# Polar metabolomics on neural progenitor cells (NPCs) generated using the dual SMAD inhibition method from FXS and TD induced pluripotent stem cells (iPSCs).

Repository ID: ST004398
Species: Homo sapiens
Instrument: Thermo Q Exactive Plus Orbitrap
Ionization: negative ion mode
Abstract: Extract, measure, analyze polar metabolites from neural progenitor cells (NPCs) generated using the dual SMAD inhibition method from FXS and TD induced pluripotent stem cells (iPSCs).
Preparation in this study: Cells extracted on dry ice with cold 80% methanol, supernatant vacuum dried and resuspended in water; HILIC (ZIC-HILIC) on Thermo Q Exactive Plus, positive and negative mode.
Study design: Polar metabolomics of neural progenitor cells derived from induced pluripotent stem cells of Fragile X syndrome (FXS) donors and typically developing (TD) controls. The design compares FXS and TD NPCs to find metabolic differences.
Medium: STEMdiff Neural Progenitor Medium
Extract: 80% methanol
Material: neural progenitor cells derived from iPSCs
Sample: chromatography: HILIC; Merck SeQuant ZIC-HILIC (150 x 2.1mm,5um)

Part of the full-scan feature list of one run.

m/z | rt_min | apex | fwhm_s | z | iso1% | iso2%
133.051 | 1.64 | 2.9e6 | 7 | - | - | -
81.044 | 1.64 | 2.8e6 | 7 | - | - | -
121.051 | 1.66 | 3.0e6 | 10 | - | - | -
111.055 | 1.66 | 1.5e6 | 67 | - | - | -
114.018 | 1.69 | 1.8e6 | 59 | - | - | -
93.008 | 1.76 | 1.9e6 | 24 | - | - | -
106.040 | 1.78 | 4.6e7 | 33 | 1 | 6 | -
109.039 | 1.78 | 1.1e7 | 51 | - | - | -
132.055 | 1.78 | 9.0e6 | 27 | - | - | -
92.024 | 1.78 | 3.9e6 | 36 | - | - | -
130.040 | 1.78 | 3.5e6 | 24 | - | - | -
136.050 | 1.78 | 3.2e6 | 36 | - | - | -
123.055 | 1.78 | 3.1e6 | 139 | - | - | -
133.051 | 1.78 | 3.0e6 | 29 | - | - | -
121.051 | 1.78 | 2.9e6 | 65 | 1 | 7 | -
122.035 | 1.78 | 2.9e6 | 19 | - | - | -
81.044 | 1.78 | 2.7e6 | 38 | - | - | -
100.998 | 1.78 | 2.0e6 | 6 | - | - | -
138.066 | 1.78 | 1.6e6 | 81 | - | - | -
885.551 | 1.85 | 1.8e6 | 10 | 1 | 48 | -
132.056 | 1.88 | 8.6e6 | 14 | - | - | -
283.264 | 1.93 | 2.9e6 | 13 | 1 | 21 | -
83.024 | 1.95 | 1.4e7 | 11 | - | - | -
311.187 | 1.97 | 3.6e6 | 8 | 1 | 17 | 2
227.201 | 1.97 | 1.6e6 | 10 | 1 | 15 | -
742.540 | 1.97 | 1.4e6 | 23 | - | - | -
293.176 | 1.98 | 3.3e6 | 9 | 1 | 19 | 2
374.245 | 1.98 | 2.9e6 | 9 | 1 | 22 | 3
309.171 | 2.00 | 3.7e6 | 9 | 1 | 18 | -
792.540 | 2.00 | 1.8e6 | 17 | 1 | 47 | -
820.572 | 2.02 | 3.2e6 | 27 | 1 | 51 | 14
818.557 | 2.02 | 1.5e6 | 16 | 1 | 49 | -
106.040 | 2.04 | 3.0e7 | 7 | - | - | -
157.122 | 2.14 | 3.9e6 | 9 | 1 | 9 | -
143.107 | 2.19 | 4.6e6 | 4 | 1 | 10 | -
129.054 | 2.42 | 1.0e7 | 7 | 1 | 7 | -
297.134 | 2.45 | 2.2e7 | 5 | 1 | 17 | 2
236.092 | 2.45 | 1.7e6 | 4 | 1 | 10 | -
115.075 | 2.45 | 1.3e6 | 6 | - | - | -
135.044 | 2.47 | 1.8e6 | 24 | - | - | -
202.108 | 2.47 | 1.3e6 | 6 | - | - | -
107.035 | 2.52 | 1.5e7 | 21 | - | - | -
83.024 | 2.52 | 1.1e7 | 10 | - | - | -
132.056 | 2.52 | 8.1e6 | 17 | - | - | -
132.055 | 2.59 | 8.1e6 | 7 | - | - | -
136.050 | 2.59 | 3.2e6 | 33 | - | - | -
122.035 | 2.59 | 3.0e6 | 66 | - | - | -
81.044 | 2.59 | 2.5e6 | 19 | 1 | 4 | -
91.021 | 2.71 | 1.4e6 | 17 | - | - | -
106.040 | 2.75 | 3.5e7 | 16 | - | - | -
132.055 | 2.75 | 8.2e6 | 10 | - | - | -
454.318 | 2.87 | 1.4e6 | 25 | 1 | 27 | -
107.035 | 2.90 | 1.3e7 | 6 | - | - | -
81.044 | 2.90 | 2.7e6 | 23 | - | - | -
86.023 | 2.90 | 1.9e6 | 57 | - | - | -
136.050 | 2.94 | 2.9e6 | 9 | - | - | -
132.055 | 2.97 | 8.6e6 | 14 | - | - | -
190.053 | 3.04 | 2.8e6 | 29 | - | - | -
106.040 | 3.11 | 3.2e7 | 7 | - | - | -
82.028 | 3.11 | 2.9e6 | 9 | - | - | -
81.044 | 3.11 | 2.4e6 | 20 | - | - | -
123.044 | 3.11 | 2.1e6 | 118 | - | - | -
353.049 | 3.14 | 2.1e6 | 14 | 1 | 21 | 4
94.979 | 3.21 | 3.6e6 | 106 | - | - | -
89.023 | 3.21 | 1.9e6 | 130 | 1 | 3 | -
106.040 | 3.25 | 3.3e7 | 23 | - | - | -
91.029 | 3.25 | 6.5e6 | 54 | - | - | -
130.040 | 3.25 | 2.7e6 | 10 | - | - | -
136.050 | 3.25 | 2.3e6 | 19 | - | - | -
82.040 | 3.25 | 1.9e6 | 10 | - | - | -
138.066 | 3.25 | 1.3e6 | 14 | - | - | -
107.035 | 3.28 | 1.3e7 | 13 | - | - | -
123.055 | 3.47 | 1.5e6 | 4 | - | - | -
136.050 | 3.49 | 1.7e6 | 10 | - | - | -
132.056 | 3.56 | 9.3e6 | 22 | - | - | -
105.045 | 3.56 | 3.4e6 | 19 | - | - | -
136.050 | 3.56 | 3.2e6 | 21 | - | - | -
81.044 | 3.56 | 2.6e6 | 11 | 1 | 6 | -
86.023 | 3.56 | 2.0e6 | 6 | - | - | -
111.055 | 3.56 | 1.8e6 | 11 | - | - | -
138.066 | 3.56 | 1.6e6 | 24 | 1 | 8 | -
83.024 | 3.59 | 1.3e7 | 9 | - | - | -
92.024 | 3.71 | 2.3e6 | 9 | - | - | -
168.066 | 3.71 | 1.4e6 | 14 | 1 | 9 | -
81.044 | 3.76 | 2.0e6 | 14 | - | - | -
93.033 | 3.80 | 2.3e6 | 73 | - | - | -
123.044 | 3.83 | 2.0e6 | 21 | - | - | -
106.040 | 4.11 | 4.0e7 | 18 | 1 | 5 | -
83.024 | 4.11 | 1.1e7 | 11 | - | - | -
132.056 | 4.11 | 8.3e6 | 30 | - | - | -
105.045 | 4.11 | 3.2e6 | 24 | - | - | -
146.035 | 4.11 | 1.5e6 | 16 | - | - | -
94.003 | 4.11 | 1.3e6 | 9 | - | - | -
441.210 | 4.21 | 3.4e6 | 13 | 1 | 21 | 8
220.101 | 4.23 | 4.4e7 | 20 | 1 | 10 | 5
87.007 | 4.23 | 2.4e6 | 18 | - | - | -
93.033 | 4.28 | 2.6e6 | 13 | - | - | -
107.035 | 4.33 | 2.7e7 | 14 | 1 | 4 | -
83.024 | 4.33 | 1.5e7 | 13 | - | - | -
132.056 | 4.33 | 1.3e7 | 43 | - | - | -
145.051 | 4.33 | 1.2e7 | 20 | - | - | -
131.035 | 4.33 | 6.3e6 | 13 | - | - | -
134.035 | 4.33 | 5.6e6 | 17 | 1 | 6 | -
148.051 | 4.33 | 5.6e6 | 43 | 1 | 8 | -
92.024 | 4.33 | 5.2e6 | 21 | - | - | -
118.040 | 4.33 | 5.1e6 | 13 | - | - | -
82.028 | 4.33 | 4.7e6 | 48 | - | - | -
122.035 | 4.33 | 4.6e6 | 20 | - | - | -
121.051 | 4.33 | 4.5e6 | 24 | - | - | -
133.051 | 4.33 | 4.4e6 | 14 | 1 | 6 | -
159.067 | 4.33 | 3.8e6 | 14 | 1 | 10 | -
107.043 | 4.33 | 3.5e6 | 13 | 1 | 8 | -
147.067 | 4.33 | 3.3e6 | 14 | 1 | 9 | -
82.040 | 4.33 | 3.1e6 | 30 | - | - | -
175.062 | 4.33 | 2.9e6 | 20 | 1 | 10 | -
110.035 | 4.33 | 2.8e6 | 43 | - | - | -
93.008 | 4.33 | 2.8e6 | 11 | - | - | -
198.078 | 4.33 | 2.3e6 | 14 | - | - | -
90.008 | 4.33 | 2.3e6 | 13 | - | - | -
144.056 | 4.33 | 2.1e6 | 14 | - | - | -
172.062 | 4.33 | 2.0e6 | 18 | - | - | -
96.055 | 4.33 | 1.7e6 | 13 | - | - | -
160.051 | 4.33 | 1.7e6 | 20 | - | - | -
116.024 | 4.33 | 1.6e6 | 11 | - | - | -
158.046 | 4.33 | 1.6e6 | 11 | - | - | -
108.055 | 4.33 | 1.6e6 | 14 | - | - | -
213.089 | 4.33 | 1.5e6 | 11 | - | - | -
216.089 | 4.33 | 1.5e6 | 13 | - | - | -
94.003 | 4.33 | 1.4e6 | 11 | - | - | -
210.078 | 4.33 | 1.4e6 | 13 | - | - | -
183.067 | 4.33 | 1.3e6 | 11 | - | - | -
225.089 | 4.33 | 1.3e6 | 5 | 1 | 14 | 11
184.062 | 4.33 | 1.3e6 | 18 | - | - | -
81.044 | 4.35 | 3.5e6 | 57 | 1 | 4 | -
86.023 | 4.35 | 2.1e6 | 48 | - | - | -
106.040 | 4.40 | 5.9e7 | 20 | - | - | -
109.039 | 4.40 | 1.4e7 | 60 | - | - | -
91.029 | 4.40 | 9.1e6 | 47 | - | - | -
105.045 | 4.40 | 5.0e6 | 14 | 1 | 6 | -
157.051 | 4.40 | 4.9e6 | 14 | - | - | -
130.040 | 4.40 | 4.8e6 | 14 | - | - | -
171.067 | 4.40 | 4.6e6 | 14 | - | - | -
136.050 | 4.40 | 4.3e6 | 43 | - | - | -
123.055 | 4.40 | 4.0e6 | 27 | - | - | -
186.078 | 4.40 | 3.5e6 | 14 | 1 | 8 | -
124.050 | 4.40 | 3.2e6 | 20 | - | - | -
162.066 | 4.40 | 2.7e6 | 20 | - | - | -
189.077 | 4.40 | 2.2e6 | 20 | - | - | -
138.066 | 4.40 | 2.0e6 | 48 | - | - | -
177.077 | 4.40 | 2.0e6 | 43 | - | - | -
149.046 | 4.40 | 1.9e6 | 14 | - | - | -
111.055 | 4.40 | 1.9e6 | 48 | - | - | -
187.062 | 4.40 | 1.8e6 | 18 | - | - | -
146.071 | 4.40 | 1.8e6 | 14 | - | - | -
173.082 | 4.40 | 1.8e6 | 43 | - | - | -
173.046 | 4.40 | 1.8e6 | 14 | - | - | -
202.073 | 4.40 | 1.7e6 | 13 | - | - | -
161.046 | 4.40 | 1.6e6 | 20 | - | - | -
119.024 | 4.40 | 1.4e6 | 14 | - | - | -
150.030 | 4.40 | 1.4e6 | 13 | - | - | -
218.103 | 4.42 | 4.0e7 | 20 | 1 | 10 | -
437.214 | 4.43 | 2.5e6 | 14 | 1 | 20 | -
130.050 | 4.63 | 1.8e6 | 17 | 1 | 6 | -
106.040 | 4.68 | 3.2e7 | 6 | - | - | -
107.035 | 4.73 | 1.4e7 | 7 | - | - | -
190.072 | 4.75 | 2.0e6 | 19 | 1 | 7 | -
164.071 | 4.82 | 8.4e6 | 14 | 1 | 11 | -
106.040 | 4.92 | 3.6e7 | 6 | - | - | -
83.024 | 4.92 | 1.0e7 | 39 | - | - | -
89.023 | 4.94 | 7.1e6 | 6 | - | - | -
160.060 | 5.01 | 2.7e6 | 17 | 1 | 7 | -
90.026 | 5.04 | 3.2e6 | 6 | - | - | -
121.028 | 5.06 | 1.7e6 | 10 | - | - | -
93.033 | 5.09 | 2.4e6 | 44 | - | - | -
89.023 | 5.11 | 2.8e8 | 7 | 1 | 4 | -
270.976 | 5.11 | 1.4e6 | 16 | - | - | -
187.041 | 5.16 | 2.6e7 | 13 | 1 | 7 | 1
186.045 | 5.16 | 6.6e6 | 13 | 1 | 9 | 28
288.986 | 5.16 | 1.3e6 | 14 | - | - | -
89.023 | 5.18 | 3.0e8 | 10 | 1 | 3 | 1
83.024 | 5.18 | 7.9e6 | 7 | - | - | -
105.044 | 5.18 | 3.2e6 | 13 | - | - | -
120.055 | 5.18 | 3.0e6 | 9 | - | - | -
134.035 | 5.18 | 3.0e6 | 9 | - | - | -
82.028 | 5.18 | 3.0e6 | 24 | - | - | -
118.040 | 5.18 | 2.8e6 | 26 | - | - | -
136.050 | 5.18 | 2.8e6 | 6 | - | - | -
87.007 | 5.18 | 1.5e6 | 19 | - | - | -
124.050 | 5.18 | 1.5e6 | 9 | - | - | -
146.045 | 5.23 | 3.4e6 | 13 | 1 | 5 | -
90.026 | 5.25 | 6.4e6 | 14 | - | - | -
121.028 | 5.25 | 1.6e6 | 7 | - | - | -
89.020 | 5.25 | 1.3e6 | 6 | - | - | -
130.086 | 5.28 | 9.0e6 | 14 | 1 | 6 | -
121.028 | 5.32 | 1.6e6 | 10 | - | - | -
94.979 | 5.35 | 6.3e6 | 133 | - | - | -
93.033 | 5.35 | 2.2e6 | 21 | - | - | -
89.023 | 5.40 | 7.5e7 | 8 | - | - | -
217.083 | 5.42 | 4.9e6 | 11 | 1 | 10 | -
196.072 | 5.42 | 2.1e6 | 11 | 1 | 11 | -
